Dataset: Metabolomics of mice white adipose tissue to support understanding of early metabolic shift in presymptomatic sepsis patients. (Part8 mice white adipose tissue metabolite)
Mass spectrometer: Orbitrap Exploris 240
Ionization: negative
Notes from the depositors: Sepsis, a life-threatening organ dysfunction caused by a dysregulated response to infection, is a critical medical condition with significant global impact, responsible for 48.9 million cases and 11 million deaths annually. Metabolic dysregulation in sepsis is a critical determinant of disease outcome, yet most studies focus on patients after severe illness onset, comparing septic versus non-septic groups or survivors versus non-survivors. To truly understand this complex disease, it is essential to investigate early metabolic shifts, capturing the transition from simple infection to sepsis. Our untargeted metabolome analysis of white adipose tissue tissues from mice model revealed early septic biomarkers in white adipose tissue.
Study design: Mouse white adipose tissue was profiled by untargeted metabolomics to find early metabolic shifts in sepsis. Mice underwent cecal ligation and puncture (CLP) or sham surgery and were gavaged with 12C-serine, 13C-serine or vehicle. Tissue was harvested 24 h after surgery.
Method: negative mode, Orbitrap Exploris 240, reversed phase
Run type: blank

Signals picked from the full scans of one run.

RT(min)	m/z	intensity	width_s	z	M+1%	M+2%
7.97	361.163	5.9e5	3	1	17	-
7.97	441.047	5.2e5	3	1	26	29
7.97	676.247	4.1e5	3	-	-	-
7.97	393.101	3.8e5	3	-	-	-
7.97	409.145	2.6e5	3	-	-	-
7.97	424.119	2.5e5	3	-	-	-
7.97	461.088	2.4e5	3	1	24	-
7.97	429.151	2.1e5	3	-	-	-
7.97	539.032	2.0e5	3	1	26	20
7.97	506.086	2.0e5	3	-	-	-
7.97	414.091	1.8e5	3	-	-	-
7.97	436.103	1.7e5	3	-	-	-
7.97	356.172	1.4e5	3	-	-	-
7.97	597.065	1.4e5	3	-	-	-
7.97	376.098	1.3e5	3	-	-	-
7.97	329.153	1.3e5	3	-	-	-
8.00	207.139	1.0e6	3	1	13	-
8.02	239.129	3.5e5	3	-	-	-
8.03	331.249	2.6e5	3	-	-	-
8.05	68.996	1.3e6	5	-	-	-
8.06	540.822	2.5e5	90	-	-	-
8.06	243.160	1.6e5	3	-	-	-
8.07	394.889	4.5e5	90	-	-	-
8.10	100.934	1.7e6	49	-	-	-
8.10	142.914	2.3e5	27	-	-	-
8.10	119.908	1.7e5	70	-	-	-
8.10	362.049	1.3e5	3	-	-	-
8.10	369.986	1.3e5	2	-	-	-
8.11	235.926	2.2e6	84	1	6	-
8.11	390.044	4.5e5	3	1	21	-
8.11	380.015	3.6e5	3	-	-	-
8.11	344.038	2.3e5	3	-	-	-
8.11	334.010	2.1e5	3	-	-	-
8.11	382.012	1.3e5	3	-	-	-
8.13	68.996	1.1e6	3	-	-	-
8.14	411.306	1.8e5	3	-	-	-
8.14	457.311	1.2e5	3	-	-	-
8.15	326.903	4.0e5	91	-	-	-
8.18	123.902	2.0e5	48	-	-	-
8.22	68.996	1.1e6	4	-	-	-
8.23	194.082	3.3e5	3	-	-	-
8.25	243.890	2.1e5	49	-	-	-
8.27	100.934	1.5e6	16	-	-	-
8.27	125.873	1.3e6	49	-	-	-
8.27	127.870	9.0e5	49	-	-	-
8.27	137.899	7.9e5	70	-	-	-
8.27	201.889	4.2e5	49	-	-	-
8.27	207.837	2.8e5	47	-	-	-
8.27	101.941	2.8e5	74	-	-	-
8.27	150.876	1.3e5	48	-	-	-
8.27	161.850	1.3e5	47	-	-	-
8.27	223.901	1.3e5	7	-	-	-
8.28	225.897	2.2e6	72	-	-	-
8.28	458.001	1.1e6	3	1	28	16
8.28	167.928	7.1e5	71	-	-	-
8.28	447.972	4.3e5	3	1	30	44
8.28	205.840	2.6e5	47	-	-	-
8.28	157.899	2.3e5	48	-	-	-
8.28	219.863	1.7e5	49	-	-	-
8.29	68.996	1.1e6	2	-	-	-
8.29	158.908	2.1e5	69	-	-	-
8.29	91.912	1.6e5	49	-	-	-
8.29	252.916	1.6e5	70	-	-	-
8.30	303.913	1.4e5	68	-	-	-
8.32	68.996	1.2e6	7	-	-	-
8.32	253.919	1.9e5	86	-	-	-
8.32	404.846	1.8e5	81	-	-	-
8.32	608.810	1.2e5	86	-	-	-
8.33	169.925	2.5e5	49	-	-	-
8.34	213.915	4.2e5	70	-	-	-
8.41	343.260	2.7e5	3	1	22	-
8.43	328.213	1.4e5	3	-	-	-
8.45	180.973	4.6e5	156	-	-	-
8.45	349.836	1.9e5	80	-	-	-
8.48	239.067	4.2e5	3	-	-	-
8.50	68.996	1.2e6	17	-	-	-
8.51	248.904	3.1e5	48	-	-	-
8.51	226.892	1.7e5	49	-	-	-
8.52	265.148	3.7e6	3	1	14	4
8.52	333.136	1.9e5	3	-	-	-
8.52	350.125	1.7e5	3	-	-	-
8.54	135.902	2.4e6	71	-	-	-
8.54	133.907	1.6e5	49	-	-	-
8.55	206.973	1.1e6	70	1	6	-
8.55	177.957	7.4e5	75	-	-	-
8.55	234.924	4.9e5	49	-	-	-
8.56	279.905	2.2e5	48	-	-	-
8.57	297.153	2.1e6	8	1	19	5
8.59	217.866	9.0e5	49	-	-	-
8.59	224.896	4.7e5	49	-	-	-
8.59	129.867	1.4e5	48	-	-	-
8.59	365.140	1.4e5	5	-	-	-
8.62	227.894	7.2e5	71	-	-	-
8.62	123.902	2.1e5	26	-	-	-
8.64	211.918	1.4e6	70	-	-	-
8.67	221.947	1.6e6	75	1	5	-
8.67	238.875	3.4e5	48	-	-	-
8.67	159.897	1.3e5	49	-	-	-
8.68	223.901	1.4e5	20	-	-	-
8.70	313.239	2.3e5	4	-	-	-
8.71	148.879	3.8e5	49	-	-	-
8.71	228.846	1.3e5	47	-	-	-
8.72	192.993	4.2e5	66	1	6	-
8.72	534.805	1.5e5	57	-	-	-
8.74	289.934	2.1e5	66	-	-	-
8.74	143.935	1.5e5	74	-	-	-
8.75	203.886	2.5e5	49	-	-	-
8.79	255.929	1.4e5	7	-	-	-
8.80	112.986	4.8e6	12	1	2	-
8.80	68.996	2.3e6	9	-	-	-
8.80	536.171	5.5e5	5	1	48	59
8.80	912.507	4.6e5	3	1	63	56
8.80	102.949	4.6e5	153	-	-	-
8.80	657.161	4.5e5	4	1	31	26
8.80	547.204	4.1e5	5	-	-	-
8.80	132.868	3.8e5	28	-	-	-
8.80	540.234	3.7e5	3	1	33	-
8.80	693.211	3.4e5	4	1	33	29
8.80	579.218	3.3e5	4	1	32	-
8.80	421.227	2.4e5	5	1	29	-
8.80	624.215	2.3e5	5	-	-	-
8.80	527.275	1.9e5	5	1	36	-
8.80	456.304	1.8e5	3	-	-	-
8.80	559.176	1.8e5	5	-	-	-
8.80	265.148	1.5e5	5	-	-	-
8.80	543.256	1.4e5	3	-	-	-
8.80	203.082	1.3e5	5	-	-	-
8.80	715.200	1.3e5	4	-	-	-
8.80	549.200	1.2e5	5	-	-	-
8.81	411.305	2.4e7	4	1	28	4
8.81	457.311	2.0e7	4	1	28	5
8.81	823.619	2.6e6	3	1	56	16
8.81	525.299	2.3e6	3	1	32	5
8.81	479.293	2.0e6	4	1	27	5
8.81	474.301	1.4e6	3	1	24	-
8.81	447.282	1.3e6	3	1	27	29
8.81	511.231	1.0e6	4	1	31	6
8.81	845.600	7.3e5	3	1	61	-
8.81	876.530	6.9e5	3	1	59	18
8.81	547.281	6.2e5	4	1	25	-
8.81	723.482	5.6e5	3	1	42	-
8.81	625.223	5.5e5	4	1	28	32
8.81	470.288	4.9e5	3	1	25	-
8.81	552.234	4.9e5	3	1	34	33
8.81	923.544	2.9e5	3	1	42	-
8.81	559.237	2.7e5	4	1	28	25
8.81	541.264	2.3e5	4	-	-	-
8.81	410.299	2.1e5	4	-	-	-
8.81	615.268	2.1e5	4	-	-	-
8.81	609.251	1.8e5	4	-	-	-
8.81	501.202	1.8e5	3	-	-	-
8.81	725.149	1.8e5	5	1	57	37
8.81	565.239	1.5e5	4	1	44	-
8.81	620.223	1.5e5	4	-	-	-
8.81	647.206	1.3e5	4	-	-	-
8.81	560.182	1.3e5	4	-	-	-
8.81	523.289	1.3e5	3	-	-	-
8.81	703.166	1.2e5	4	1	56	57
8.81	110.976	1.2e5	5	-	-	-
8.81	913.587	1.2e5	3	-	-	-
8.83	556.228	2.0e6	5	1	57	13
8.83	403.953	1.8e5	6	1	25	-
8.83	390.906	1.4e5	6	-	-	-
8.83	761.199	1.2e5	5	-	-	-
8.84	546.199	9.8e5	5	-	-	-
8.84	548.195	3.1e5	5	-	-	-
8.84	569.206	2.1e5	5	1	42	-
8.85	100.934	1.6e6	30	-	-	-
8.85	436.133	2.1e5	3	-	-	-
8.85	446.161	1.6e5	3	-	-	-
8.87	309.174	2.5e6	4	1	18	-
8.94	125.873	1.5e6	31	-	-	-
8.94	521.991	3.1e5	3	1	32	40
8.95	532.020	6.5e5	3	1	38	27
8.96	68.996	1.1e6	7	-	-	-
8.98	311.169	4.0e6	7	1	18	5
8.98	379.156	2.9e5	7	1	26	-
8.98	396.146	1.2e5	5	-	-	-
9.06	408.101	2.5e5	3	-	-	-
9.07	418.130	1.5e5	3	-	-	-
9.08	353.200	2.0e6	3	1	19	3
9.08	68.996	1.4e6	9	-	-	-
9.08	482.138	1.3e5	5	-	-	-
9.09	436.132	9.2e5	5	1	23	32
9.09	446.161	8.3e5	5	1	22	4
9.09	472.109	4.9e5	5	1	24	68
9.09	393.250	3.8e5	5	1	19	-
9.09	495.115	2.6e5	5	1	20	34
9.09	459.139	2.2e5	5	1	35	-
9.09	514.148	1.3e5	4	-	-	-
9.14	443.332	2.2e5	3	1	25	-
9.14	532.220	1.3e5	4	-	-	-
9.20	421.227	3.5e6	4	1	22	4
9.20	397.227	1.0e6	3	1	24	-
9.20	127.870	9.4e5	36	-	-	-
9.20	489.214	1.5e5	4	-	-	-
9.20	506.205	1.3e5	4	-	-	-
9.26	100.934	2.0e6	26	-	-	-
9.26	398.072	8.4e5	3	1	18	59
9.26	408.101	4.4e5	3	1	22	38
9.28	68.996	1.3e6	11	-	-	-
9.28	421.079	2.2e5	3	-	-	-
9.28	709.991	1.3e5	5	-	-	-
9.28	418.130	1.3e5	3	-	-	-
9.29	441.253	8.1e5	3	1	22	-
9.36	485.279	4.6e5	4	1	23	-
9.43	293.179	1.6e6	4	1	16	4
9.43	529.306	2.4e5	5	1	35	-
9.43	223.901	1.4e5	13	-	-	-
9.46	325.184	4.4e6	7	1	20	4
9.46	393.172	3.1e5	7	1	30	-
9.46	461.159	1.4e5	7	-	-	-
9.46	471.115	1.2e5	7	-	-	-
9.48	135.902	2.7e6	57	-	-	-
9.49	573.332	1.9e5	4	-	-	-
9.65	68.996	1.2e6	9	-	-	-
9.78	125.873	1.5e6	49	1	4	-
9.78	123.902	2.3e5	74	-	-	-
9.93	100.934	1.8e6	110	-	-	-
9.97	337.206	9.0e5	4	1	15	-
9.99	606.039	3.0e5	3	1	45	29
9.99	596.010	1.3e5	3	1	56	70
10.03	223.901	1.3e5	35	-	-	-
10.04	339.200	2.1e6	6	1	19	4
10.04	407.187	1.4e5	6	-	-	-
10.05	328.098	2.6e5	4	1	23	-
10.06	68.996	1.3e6	33	-	-	-
10.27	381.232	4.6e5	5	1	24	-
10.39	68.996	1.1e6	9	-	-	-
10.43	135.902	2.9e6	66	1	1	-
10.43	125.873	1.6e6	22	-	-	-
10.43	127.870	1.0e6	259	1	3	-
10.43	223.901	1.4e5	11	-	-	-
10.47	425.258	3.4e5	4	1	28	-
10.56	68.996	1.1e6	9	-	-	-
10.60	223.901	1.3e5	5	-	-	-
10.61	469.284	2.1e5	5	1	25	-
10.63	68.996	1.1e6	4	-	-	-
10.64	102.949	4.1e5	118	-	-	-
10.66	223.901	1.4e5	11	-	-	-
10.69	68.996	1.1e6	3	-	-	-
10.72	68.996	1.1e6	7	-	-	-
10.72	513.311	1.2e5	5	1	37	-
10.73	219.950	1.3e5	14	-	-	-
10.86	68.996	1.1e6	11	-	-	-
10.93	125.873	1.5e6	56	-	-	-
10.99	68.996	1.1e6	9	-	-	-
11.13	68.996	1.1e6	12	-	-	-
11.15	223.901	1.3e5	14	-	-	-
11.45	68.996	1.1e6	17	-	-	-
11.64	102.949	4.1e5	16	-	-	-
11.66	68.996	1.1e6	4	-	-	-
11.77	100.934	1.8e6	19	-	-	-
11.77	125.873	1.4e6	9	-	-	-
11.91	68.996	1.1e6	16	-	-	-
11.94	125.873	1.5e6	30	-	-	-
12.02	68.996	1.1e6	11	-	-	-
12.09	223.902	1.5e5	95	-	-	-
12.27	100.934	1.8e6	37	-	-	-
12.33	68.996	1.1e6	14	-	-	-
12.48	68.996	1.1e6	11	-	-	-
12.52	100.934	1.1e6	3	-	-	-
12.57	102.949	4.0e5	94	-	-	-
12.60	133.907	1.9e5	243	-	-	-
12.62	68.996	1.0e6	5	-	-	-
12.71	68.996	1.0e6	11	-	-	-
12.76	100.934	1.8e6	20	-	-	-
12.76	125.873	1.5e6	30	-	-	-
12.85	68.996	1.1e6	4	-	-	-
12.93	223.901	1.6e5	33	-	-	-
12.94	125.873	1.5e6	22	-	-	-
12.99	68.996	1.1e6	13	-	-	-
13.13	68.996	1.0e6	6	-	-	-
13.22	223.901	1.2e5	10	-	-	-
13.24	68.996	1.1e6	9	-	-	-
13.24	132.868	3.4e5	319	-	-	-
13.28	135.902	3.0e6	183	-	-	-
13.28	100.934	2.0e6	68	-	-	-
13.29	223.901	1.4e5	16	-	-	-
13.48	219.951	1.2e5	14	-	-	-
13.52	125.873	1.4e6	23	-	-	-
13.60	68.996	1.1e6	5	-	-	-
13.62	223.902	1.4e5	14	-	-	-
13.72	68.996	1.1e6	8	-	-	-
13.79	68.996	1.0e6	3	-	-	-
13.84	68.996	1.1e6	7	-	-	-
13.95	145.931	3.3e6	316	-	-	-
14.03	68.996	1.1e6	9	-	-	-
14.10	100.934	2.0e6	14	-	-	-
14.10	125.873	1.5e6	41	-	-	-
14.22	68.996	1.0e6	9	-	-	-
14.34	68.996	1.2e6	5	-	-	-
14.42	68.996	1.3e6	8	-	-	-
14.44	412.192	8.7e5	11	1	28	8
14.44	464.164	2.7e5	12	-	-	-
14.44	460.213	2.0e5	10	1	26	-
14.44	133.907	2.0e5	94	-	-	-
14.44	425.170	1.9e5	12	1	31	-
14.44	454.135	1.8e5	13	1	23	51
14.44	450.184	1.6e5	12	1	26	-
14.44	383.190	1.5e5	7	1	39	-
14.44	402.164	1.4e5	8	1	25	44
14.45	474.192	3.4e5	12	1	26	-
14.58	68.996	1.2e6	5	-	-	-
14.68	125.873	1.4e6	7	-	-	-
14.70	68.996	1.1e6	6	-	-	-
14.77	133.907	1.9e5	26	-	-	-
14.89	68.996	1.1e6	12	-	-	-
